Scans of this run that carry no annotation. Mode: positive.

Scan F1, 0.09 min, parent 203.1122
Tall (over 20%): 82.998,101.008,143.055,161.064,161.968. Medium (5 to 20%): 61.930,111.004,117.977,119.020,128.064,128.953,143.019,143.036,161.028,168.111,173.106,174.119,185.133,186.120,203.114. Short (up to 5%): 98.978,102.954,102.971,126.983,146.076,161.095,170.103,185.079.

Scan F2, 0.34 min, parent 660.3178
Tall (over 20%): 155.060,173.069,179.029,198.086,217.094,283.040,285.030,287.027,336.031,338.030,340.027,345.138,391.030,393.027,433.185,444.031,446.028,448.029,499.024,501.018,605.251,643.250,649.267. Medium (5 to 20%): 177.032,203.040,342.026,389.159,403.137.

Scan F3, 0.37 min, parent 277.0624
Tall (over 20%): 112.896. Medium (5 to 20%): 96.922,136.939,277.061.

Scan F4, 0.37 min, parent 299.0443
Tall (over 20%): 299.042. Medium (5 to 20%): 112.895,135.003,166.951. Short (up to 5%): 96.922,98.912,104.992,116.890,118.889,130.938,138.937,182.056,186.997,217.008,217.023,217.083,222.992,225.051,238.927,239.005,240.874,241.019,241.046,255.131,255.143.

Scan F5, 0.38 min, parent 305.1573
Tall (over 20%): 112.895,305.155. Medium (5 to 20%): 114.893,140.935. Short (up to 5%): 96.920,98.921,104.990,120.976,138.939,164.995,170.853,172.848,186.835,188.825,206.982,207.013,222.902,222.941,222.984,223.021,228.814,230.812,244.784,244.954,245.023,246.780,246.998,287.125.

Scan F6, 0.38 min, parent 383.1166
Tall (over 20%): 136.940,202.968,218.943,284.971,300.946. Medium (5 to 20%): 112.896,120.966,203.051,284.806. Short (up to 5%): 262.988,276.983.

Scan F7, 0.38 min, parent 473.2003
Tall (over 20%): 112.896,292.875. Medium (5 to 20%): 136.940,218.942,276.902,308.848,316.921. Short (up to 5%): 114.892,210.872,234.917,299.046,300.945,308.912,315.014,331.075,374.879,390.855,390.979.

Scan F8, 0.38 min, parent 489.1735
Tall (over 20%): 112.895,136.939,210.872,234.916,292.876,308.849,390.850,489.170. Medium (5 to 20%): 114.892,166.950,218.941,308.742,316.918,324.881,331.068,332.892,391.007. Short (up to 5%): 168.949,226.985,294.871,299.044,308.899,315.011,317.018,333.063,390.989,406.949,407.133.

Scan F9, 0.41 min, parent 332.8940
Tall (over 20%): 136.939,234.916. Medium (5 to 20%): 332.893. Short (up to 5%): 168.947.

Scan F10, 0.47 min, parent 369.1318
Tall (over 20%): 105.069,112.895,114.895,120.967,136.947,137.035,179.049,197.059,201.080,239.064,251.126,253.081,253.100,270.951,271.111,271.147,279.006,286.970,287.064,287.093,287.125,295.098,295.135,309.052,309.078,309.108,311.138,333.066.

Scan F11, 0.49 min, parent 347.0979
Tall (over 20%): 120.966,287.075,347.098. Short (up to 5%): 265.079,265.127,287.142,303.029.

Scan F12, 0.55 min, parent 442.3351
Tall (over 20%): 425.308,442.338. Medium (5 to 20%): 59.051,117.090,155.105,175.132,195.039,195.141,233.176,291.216,312.126,405.948,407.240,425.256. Short (up to 5%): 59.062,123.079,137.035,139.014,139.074,157.085,179.108,251.183,330.916,405.961,407.217,407.263,425.234,440.828.

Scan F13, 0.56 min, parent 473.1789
Tall (over 20%): 473.180. Medium (5 to 20%): 59.063,137.037,269.076,343.114. Short (up to 5%): 112.897,112.903,139.017,153.029,180.054,195.038,209.008,213.049,251.110,253.085,269.101,283.093,343.151,398.251,399.248,412.929,413.089,413.101,415.217,437.222,441.166.

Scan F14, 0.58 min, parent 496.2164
Tall (over 20%): 414.214. Medium (5 to 20%): 398.240,496.221.

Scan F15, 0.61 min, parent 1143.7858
Tall (over 20%): 376.259,393.286,751.512,768.538. Medium (5 to 20%): 1143.790.

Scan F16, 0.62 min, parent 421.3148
Tall (over 20%): 376.259,421.319. Short (up to 5%): 293.184,302.191,376.966,393.252,404.231,404.259.

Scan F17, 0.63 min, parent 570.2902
Tall (over 20%): 195.036,570.285. Medium (5 to 20%): 116.969. Short (up to 5%): 134.977,376.255.

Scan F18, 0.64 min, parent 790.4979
Tall (over 20%): 414.215,415.219.

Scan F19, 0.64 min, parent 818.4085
Tall (over 20%): 387.180,415.212,432.239,818.410. Medium (5 to 20%): 119.086,404.207,414.219. Short (up to 5%): 135.079,267.124,281.137,404.263,416.222,453.171.

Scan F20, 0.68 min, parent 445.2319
Tall (over 20%): 59.063,445.234. Short (up to 5%): 59.086,159.116,215.127,253.195,271.208,325.104,377.261,384.977,385.119.

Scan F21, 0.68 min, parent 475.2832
Tall (over 20%): 59.063,376.258. Medium (5 to 20%): 60.065,100.112,415.184,415.208,458.225. Short (up to 5%): 59.083,83.086,119.087,233.000,295.204,302.190,307.108,355.210,363.175,377.178,399.187,419.230,431.186,433.215,440.266,458.304,473.745.

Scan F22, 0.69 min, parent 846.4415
Tall (over 20%): 415.211,432.237,846.442. Medium (5 to 20%): 119.086,281.138. Short (up to 5%): 135.081.

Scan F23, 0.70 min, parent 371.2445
Tall (over 20%): 59.063,85.032,123.080,177.129,195.036,207.105,225.113,251.094,269.105,289.066,293.177,310.018,318.245,328.998,336.262,336.298,353.196,353.243,354.238,371.250. Medium (5 to 20%): 266.034,270.136,273.087,287.122,311.006,311.031,311.181,354.275.

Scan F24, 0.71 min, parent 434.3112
Tall (over 20%): 417.217,434.312. Medium (5 to 20%): 59.063,119.085,120.089. Short (up to 5%): 107.086,121.093,135.080,136.084,137.085,282.142,283.148,293.189,302.184,374.244,376.261,399.203,416.217.

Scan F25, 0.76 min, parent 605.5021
Tall (over 20%): 230.248,605.497. Medium (5 to 20%): 309.188,411.222,545.271,545.340. Short (up to 5%): 59.061,177.133,191.160,195.035,208.107,217.016,263.167,411.046,411.189,411.278,523.286,570.360,588.353,588.403.

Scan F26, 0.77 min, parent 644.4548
Tall (over 20%): 230.247,450.307,644.454. Short (up to 5%): 392.245,415.210,586.291,609.391,627.337.

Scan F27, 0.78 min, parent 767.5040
Tall (over 20%): 392.254,453.164,767.500. Medium (5 to 20%): 308.198,374.246,376.260,409.280,430.209,431.211,437.194. Short (up to 5%): 393.261,443.223,455.168.

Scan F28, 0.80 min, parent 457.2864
Tall (over 20%): 59.064,295.090,319.189,337.111,337.200,338.110,354.984,396.917,396.988,397.111,397.159,397.230,415.179,440.266. Medium (5 to 20%): 119.082,137.034,139.074,180.966,234.903,255.076,256.951,256.965,327.127,336.997,355.217,375.148,397.005,397.018.

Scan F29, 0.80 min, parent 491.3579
Tall (over 20%): 308.197,374.241,392.255,491.357. Medium (5 to 20%): 100.111,195.036,431.172,431.196. Short (up to 5%): 57.073,59.061,116.968,207.107,224.139,234.125,315.190,409.206,431.114,431.218,473.316.

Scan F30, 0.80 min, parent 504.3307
Tall (over 20%): 504.327. Medium (5 to 20%): 443.989,444.003,462.010. Short (up to 5%): 59.063,60.065,69.073,81.067,97.069,100.111,114.065,123.079,123.120,171.090,179.107,211.096,230.246,232.984,241.203,253.974,277.175,281.136,383.969,384.115,405.951,443.919,487.316,487.338.

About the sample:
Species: Mus musculus
Run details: genotype: db/db diabetic; method: positive ion mode; material: Plasma; health: diabetic
Title: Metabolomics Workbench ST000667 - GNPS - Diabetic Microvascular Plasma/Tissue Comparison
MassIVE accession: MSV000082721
